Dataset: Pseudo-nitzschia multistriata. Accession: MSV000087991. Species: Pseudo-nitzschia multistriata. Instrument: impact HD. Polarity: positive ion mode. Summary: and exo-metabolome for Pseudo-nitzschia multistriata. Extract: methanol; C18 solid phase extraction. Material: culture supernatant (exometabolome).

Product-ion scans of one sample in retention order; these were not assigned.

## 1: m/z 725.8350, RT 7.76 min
major | 685.4393
moderate | 725.8350 686.4413
minor | 723.5681 687.4452 679.4670 664.4592 663.4553 621.4142 608.3934 607.3882 563.3754 554.3665 552.3310 551.3265 496.3232 496.2640 495.2578 467.3062 447.2835 438.7837 438.2804 409.7567 409.2587 389.2418 371.2274 186.0983 117.0530

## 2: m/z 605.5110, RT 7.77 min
major | 605.5110
minor | 603.5006 603.4115 603.2944 602.5030 580.9146 579.9362 391.2007 329.1419 327.1286 323.1326 319.1390 285.1141 267.1035 266.0872 253.1193 251.1391 251.1036 223.0730 211.0685 209.0538 207.0727 197.0521 195.0756 193.0539 179.0388 124.9829 81.0260

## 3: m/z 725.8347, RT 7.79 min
major | 685.4371
moderate | 725.8367 686.4396
minor | 687.4435 679.4617 664.4547 663.4538 621.4216 608.3948 607.3923 552.3265 551.3241 525.3466 505.3276 496.3207 495.2626 467.8060 467.3035 447.2832 438.2803 409.2585 389.2429 380.7351 380.2365 351.2126 186.0966 175.1030 117.0521

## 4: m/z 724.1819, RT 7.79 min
major | 685.4369
moderate | 686.4406
minor | 722.4026 721.5996 721.3955 687.4463 679.4653 664.4579 663.4562 621.4186 608.3867 607.3904 552.3278 551.3239 525.3456 505.3297 496.8301 496.3277 495.2612 467.8047 467.2998 447.2836 438.2841 409.7561 409.2572 389.2415 380.2354 175.1035

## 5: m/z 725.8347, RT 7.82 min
major | 725.8337 685.4370
moderate | 686.4396
minor | 687.4451 680.4655 679.4626 664.4559 663.4523 621.4134 608.3905 607.3883 563.3757 551.3268 525.3547 505.3288 496.3251 495.2641 467.8011 467.3032 447.2871 438.2807 409.2581 389.2426 380.2343 233.1520 186.0935 175.1055 117.0537

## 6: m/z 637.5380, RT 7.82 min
major | 637.5378
minor | 635.5433 635.2938 634.4263 368.1594 349.1844 343.1509 337.1509 311.1326 295.1339 285.1148 283.2480 255.1021 253.0839 251.1051 237.0861 235.1085 221.0915 211.0725 209.0530 197.0522 193.0528 183.0341 166.0683 165.0217 153.0221 123.0035 85.0568

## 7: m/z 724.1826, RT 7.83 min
major | 685.4365
moderate | 686.4409 607.3904
minor | 721.3953 687.4438 679.4550 664.4595 663.4535 621.4196 608.3973 563.3779 552.3278 551.3273 525.3466 505.3335 496.3263 495.2594 467.3046 447.2859 438.7826 438.2799 409.2624 389.2395 380.2372 371.2310 186.0972 157.0697 117.0521

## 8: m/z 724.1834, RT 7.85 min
major | 685.4377
moderate | 686.4423
minor | 721.3916 687.4419 679.4634 664.4545 663.4568 621.4146 608.3939 607.3931 563.3757 552.3240 551.3263 525.8494 525.3521 505.3290 496.3251 495.2621 467.3032 448.2920 447.2854 438.7820 438.2800 409.2573 389.2400 380.2336 233.1518 186.0959

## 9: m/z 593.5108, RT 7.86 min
major | 593.5100
minor | 591.4928 591.4269 591.3599 590.3114 329.1502 324.1324 323.1672 323.1355 309.1520 309.1161 307.1433 303.1404 293.1209 271.0906 263.1090 237.0881 223.0703 197.0520 193.0551 183.0364 179.0780 179.0411 165.0208 137.0221 123.0411 123.0019 122.0605

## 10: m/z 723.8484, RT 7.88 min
major | 685.4374
moderate | 686.4420 663.4535 607.3898
minor | 721.3949 687.4451 679.4647 664.4594 621.4187 608.3933 563.3789 552.3285 551.3299 525.3473 505.3292 496.3236 495.2598 467.8019 467.3051 447.2852 438.7853 438.2810 409.2571 380.2364 351.2128 175.1039 157.0921 117.0518

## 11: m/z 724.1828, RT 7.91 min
major | 685.4374
moderate | 686.4406
minor | 721.3824 687.4431 679.4640 664.4597 663.4536 608.3992 607.3893 563.3760 554.3726 552.3301 551.3265 525.3480 496.8261 496.3280 495.2619 467.8030 467.3055 447.2843 438.2776 409.7624 409.2606 389.2444 380.2351 313.1844 186.0978 175.1040

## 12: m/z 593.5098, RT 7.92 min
major | 593.5111
minor | 591.4954 591.4311 591.3225 537.3400 423.1922 365.1869 349.1785 339.1266 337.1536 323.1301 311.1282 309.1527 279.1083 277.1189 271.0940 265.0910 237.0888 235.1085 209.0548 199.0693 197.0499 195.0721 163.0426 161.0643 137.0214 123.0042 122.0589

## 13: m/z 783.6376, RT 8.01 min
major | 783.6348
moderate | 122.0585
minor | 781.4833 781.4298 781.3868 780.5313 607.3932 551.3268 495.2578 423.1543 395.1907 385.1721 363.1653 341.1441 312.2823 307.1337 284.2485 283.2444 267.1100 251.1022 251.0671 209.0557 197.0508 193.0573 137.0201 124.0504 123.0612 118.0848

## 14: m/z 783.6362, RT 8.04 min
major | 783.6356
moderate | 122.0588
minor | 781.6561 781.4159 663.4626 551.3280 425.2032 409.2164 403.1917 395.1990 387.1893 379.1945 313.2887 311.1257 307.1359 295.1382 284.2543 283.2427 251.0998 237.0880 209.0561 197.0493 193.0621 179.0788 124.0486 123.0788 123.0061 118.0851

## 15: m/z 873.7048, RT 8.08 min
major | 873.7057
minor | 871.6722 871.5941 871.4994 870.4828 870.4485 677.4579 676.4534 549.2460 525.2336 505.2233 471.2769 471.2127 451.2030 443.2175 433.2160 413.1656 397.1622 361.2267 341.1444 293.1201 237.1239 217.0827 209.0504 207.0352 181.0542 123.0025

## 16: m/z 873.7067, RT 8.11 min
major | 873.7064
minor | 871.6921 871.5867 870.4811 676.4420 661.4276 538.3215 493.2314 455.2182 453.2001 443.1843 437.2397 427.1901 395.1976 385.1752 383.1216 345.1403 295.1340 255.0937 253.1122 251.1100 247.1066 215.0923 211.0727 209.0568 197.0569 181.0562 124.0493

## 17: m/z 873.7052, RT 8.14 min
major | 873.7041
minor | 871.6889 871.5859 871.4749 870.4761 676.4489 527.2332 513.2283 401.1661 397.1678 345.1391 340.1305 297.1085 271.0966 237.0868 195.0686 193.0547 177.0607 137.0256 123.0043

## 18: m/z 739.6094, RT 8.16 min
major | 739.6096
minor | 737.6594 737.5857 737.5012 737.3949 621.4203 607.3862 552.3369 551.3246 495.2638 447.2907 425.2089 380.2359 295.1393 223.0684 209.0519 193.0558 181.0541 137.0216 80.0026

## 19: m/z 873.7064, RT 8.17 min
major | 873.7066
minor | 872.1973 871.7000 871.5892 871.4908 870.7490 521.2642 513.2363 499.2435 471.2902 438.2404 435.1874 383.2024 369.1435 338.1480 325.1519 323.1361 291.1030 254.1358 253.0865 251.1077 223.0681 217.0796 209.0541 197.0542 193.0956 181.0545 137.0236

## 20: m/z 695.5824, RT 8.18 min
major | 695.5808
minor | 693.5713 693.4784 693.3683 693.3141 609.3271 425.1721 385.1808 377.1759 369.1764 335.1602 329.1537 323.1276 295.1309 285.1069 267.0991 251.1084 237.0895 211.0716 209.0530 207.0724 197.0512 195.0721 189.0203 181.0577 137.0218 123.0050 110.9676

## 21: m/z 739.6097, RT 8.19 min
major | 739.6089
minor | 737.5995 737.5023 737.3982 607.3871 551.3255 397.1756 341.1460 311.1356 237.0874 209.0531

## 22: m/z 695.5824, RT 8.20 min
major | 695.5825
moderate | 693.5651
minor | 693.4691 693.4058 693.3642 607.3886 453.2084 419.1795 399.1959 380.2531 379.1571 375.1998 369.1765 323.1364 295.1392 283.0987 267.1044 255.0903 253.1227 237.0893 209.0557 197.0506 181.0541 177.0597 137.0232 123.0041 122.0341 113.0303

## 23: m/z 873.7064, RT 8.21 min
major | 873.7061
minor | 499.2491 497.2260 473.2308 467.2339 455.2191 435.1931 415.1825 403.1871 377.2213 373.1336 369.1796 325.1419 311.1326 295.1348 269.1123 267.0995 253.1187 251.1050 236.1088 224.0753 223.0696 195.0720 181.0568 179.0789 179.0377 137.0228 123.0043

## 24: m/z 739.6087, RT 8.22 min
major | 739.6092
minor | 737.5938 737.5102 737.3889 680.4637 679.4585 621.4227 551.3254 495.2622 447.2839 444.2229 438.2846 409.2524 403.1867 383.1892 335.1675 295.1372 293.1225 284.2468 283.1014 279.1416 237.0934 209.0556 197.0511 193.0543 181.0542 175.0911 165.0217

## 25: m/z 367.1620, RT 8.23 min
major | 367.1587 237.0893 209.0526
moderate | 365.2473 365.1855 365.1500 308.1423 307.1346 277.1597 265.1223 239.0657 236.1109 235.0690 193.0572 183.0379 181.0569 165.0218 163.0446 153.1012 138.0262 121.0241

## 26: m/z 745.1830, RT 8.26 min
major | 745.1818
moderate | 737.5023 679.4631 621.4221 233.1561 117.0528
minor | 743.4388 680.4724 525.8510 525.3500 505.3336 496.3259 495.2590 467.8048 467.2995 447.2841 438.7850 438.2811 425.2098 415.1805 409.2527 403.1855 390.2461 389.2399 369.1757 186.0960 123.0022 80.0036

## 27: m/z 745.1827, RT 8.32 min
major | 745.1824
moderate | 467.3031
minor | 743.4177 741.6199 738.5109 737.5018 679.4625 621.4166 563.3699 525.3496 496.8274 496.3285 467.8053 447.2842 438.7844 438.2812 409.2572 389.2425 380.7388 371.2312 233.1537 215.1219 123.0044 117.0520 99.0400 86.0524 83.0152 80.0027

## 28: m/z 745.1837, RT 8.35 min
major | 745.1832
minor | 743.6033 737.5068 680.4670 679.4604 621.4148 612.4147 583.8903 563.3789 554.3681 525.3516 505.3303 496.3251 467.3055 447.2872 438.2780 429.2699 409.7600 409.2580 389.2336 380.7416 380.2349 313.1848 197.0544 186.0985 175.1033 157.0713 117.0552

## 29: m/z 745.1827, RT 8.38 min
major | 745.1808
minor | 738.5079 737.5028 679.4598 621.4171 583.8912 563.3785 554.3713 525.8464 525.3503 496.8294 496.3242 467.8050 467.3042 447.2862 439.2908 438.2796 409.2640 380.7379 380.2378 371.2311 351.2119 329.1465 313.1837 215.1206 186.0964 175.1033 117.0522

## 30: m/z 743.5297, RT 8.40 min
major | 737.5065 496.3251 467.2994 447.2850 438.7808 438.2782 409.2562 389.2390 175.1037 117.0516
moderate | 740.6207 679.4584 621.4153 583.3941 563.3751 554.3771 525.8555 525.3466 505.3370 496.8295 409.7644 380.7408 380.2375 313.1839 311.1308 302.1931 233.1505 186.0974

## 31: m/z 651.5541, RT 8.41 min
major | 651.5538
minor | 649.5415 649.4409 649.3891 649.3159 449.2400 419.1811 381.1754 367.1664 363.1657 351.1674 329.1425 327.1667 307.1333 295.0912 281.1168 251.0996 251.0683 237.0872 223.0720 207.0741 197.0510 181.0569 177.0583 165.0209 139.0399 137.0608 137.0214

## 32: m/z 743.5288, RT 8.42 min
major | 554.8737 505.3299 496.3252 467.3049 447.2858 438.2806 409.2579 380.2347
moderate | 741.4056 737.4954 680.4595 679.4609 563.3712 554.3725 525.3421 467.8019 438.7854 389.2410 380.7390 351.2124 233.1520 215.1228 186.0966 175.1034 157.0907 157.0723 117.0522 80.0034

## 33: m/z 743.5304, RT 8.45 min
major | 737.5051 679.4584 554.3703 525.8558 505.3274 496.8298 496.3256 467.3028 447.2846 438.2819 409.2571 389.2422 380.2373 351.2134 117.0523
moderate | 741.6783 738.5062 621.4198 583.8884 583.3943 525.3509 467.8057 438.7813 380.7386 233.1493 215.1226 186.0973 115.0348

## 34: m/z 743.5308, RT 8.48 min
major | 737.5057 679.4614 554.3743 525.8503 525.3504 505.3252 496.8240 496.3247 467.3001 447.2838 438.2820 409.2530 380.2318 186.0965 175.1053
moderate | 740.5452 680.4716 621.4137 607.3885 563.3757 467.8047 438.7754 409.7621 389.2459 351.2143 233.1505 123.0035 117.0523

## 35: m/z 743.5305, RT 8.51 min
major | 467.3045 447.2864 438.2810 409.7588 409.2590
moderate | 741.6248 740.6181 738.5137 737.5060 679.4563 621.4178 583.8920 563.3745 525.8489 525.3508 505.3275 496.8315 496.3249 467.8043 439.2843 438.7805 389.2424 380.2384 351.2152 313.1840 273.1685 186.0989 117.0508

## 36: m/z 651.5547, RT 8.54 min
major | 651.5549
minor | 649.5767 649.4507 649.3472 381.1815 378.1825 367.2015 367.1610 363.1699 351.1583 337.1397 329.1452 323.1330 307.1280 297.1122 295.1331 293.1218 267.0987 253.0855 251.1025 237.0904 235.0741 211.0689 209.0547 195.0718 181.0578 137.0208 123.0069

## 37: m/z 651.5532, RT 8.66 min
major | 651.5536
minor | 649.5737

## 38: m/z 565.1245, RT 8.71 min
major | 565.1244
minor | 563.1062 561.9119 529.8885 469.9665 450.9803 439.9597 438.9598 437.9710 436.9638 423.9501 422.9491 318.9041 258.9813 197.0502

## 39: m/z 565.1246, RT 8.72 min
major | 565.1242
minor | 563.5584 563.3202 563.1076 469.9623 450.9738 438.9609 437.9691 436.9613 423.9559 422.9537 355.9177 318.9034 258.9804 257.9693 186.9680 123.0030

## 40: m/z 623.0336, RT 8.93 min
major | 623.0324 540.0042
moderate | 558.0139 477.9837 475.9913 455.9816 393.9584
minor | 559.0248 541.0081 477.0003 457.9792 415.9641 413.9714 395.9558 391.9646 373.9576 352.9327 351.9448 331.9423 289.9289 269.9178 172.9489

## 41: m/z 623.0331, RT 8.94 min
major | 623.0341 540.0031
moderate | 558.0121 477.9854 475.9901 415.9609 393.9622
minor | 559.0153 541.0088 457.9796 455.9826 416.9508 413.9679 391.9647 373.9580 352.9337 351.9497 333.9363 331.9396 292.9069 290.9092 289.9294 269.9178 104.9520

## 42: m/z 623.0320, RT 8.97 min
major | 623.0324 540.0025
moderate | 558.0159 477.9847 475.9879 455.9818 393.9609
minor | 559.0167 541.0062 478.9799 457.9775 415.9631 413.9692 373.9545 353.9433 351.9503 333.9320 331.9409 329.9426 289.9268 287.9302 274.9129 269.9213 125.9552

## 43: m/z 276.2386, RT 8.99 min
major | 276.2386
moderate | 207.1615
minor | 274.2521 274.1556 247.2009 233.1807 233.1191 220.1728 218.0831 163.0964 161.0649 149.0642 95.0419 95.0153 91.0102

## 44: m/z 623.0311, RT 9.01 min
major | 623.0323 540.0028
moderate | 558.0151 477.9837 475.9866 393.9609
minor | 559.0173 541.0068 457.9757 455.9806 415.9641 413.9679 395.9539 353.9415 351.9480 333.9344 331.9389 329.9421 289.9272

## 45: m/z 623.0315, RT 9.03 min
major | 623.0321 540.0027
moderate | 558.0142 477.9851 475.9877 393.9619
minor | 559.0165 541.0034 478.9801 457.9760 455.9821 415.9644 413.9694 351.9463 331.9402 329.9447 291.9214 289.9267 287.9285

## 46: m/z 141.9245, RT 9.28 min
major | 112.9901
moderate | 126.0011 111.9823
minor | 138.9831 136.9962 116.9423 103.9165 98.9854 90.9020 80.0026 71.9532 67.8865

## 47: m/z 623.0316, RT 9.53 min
major | 623.0314 540.0033
moderate | 558.0140 477.9839 475.9879 393.9617
minor | 559.0192 541.0052 478.9827 457.9783 455.9800 415.9638 413.9690 353.9427 351.9491 331.9393 289.9272

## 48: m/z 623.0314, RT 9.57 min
major | 623.0315 540.0026
moderate | 558.0146 477.9839 475.9865 455.9808 393.9604
minor | 541.0056 478.9738 457.9749 415.9642 413.9681 395.9584 373.9536 353.9437 351.9472 331.9409 291.9193 289.9271 287.9308 269.9182

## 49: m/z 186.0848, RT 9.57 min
major | 186.0846 138.9838
moderate | 181.0007 162.9871 140.9800 120.9698
minor | 163.9982 162.0014 158.9906 150.9525 145.9852 144.9730 143.9894 137.0001 130.9677 122.9656 118.9908 118.9296 116.9304 111.0431 102.9552 100.9729 100.0335 96.9649 91.0116 82.0194 78.9524 60.9366

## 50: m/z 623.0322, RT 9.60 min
major | 623.0322 540.0029
moderate | 558.0140 477.9835 475.9889 455.9809 393.9613
minor | 559.0179 541.0062 478.9826 457.9775 415.9641 413.9680 373.9527 353.9443 351.9473 331.9404 289.9272 287.9305 269.9160

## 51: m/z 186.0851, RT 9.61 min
major | 186.0851 138.9840
moderate | 181.0003 162.9877 140.9794 120.9701
minor | 182.0062 163.9978 162.0037 158.9943 145.9846 144.9741 138.0575 137.0038 125.9977 122.9658 118.9920 116.9351 110.0556 102.9550 101.9099 100.9757 100.0349 96.9651 91.0093 83.0049 82.0186 60.9358
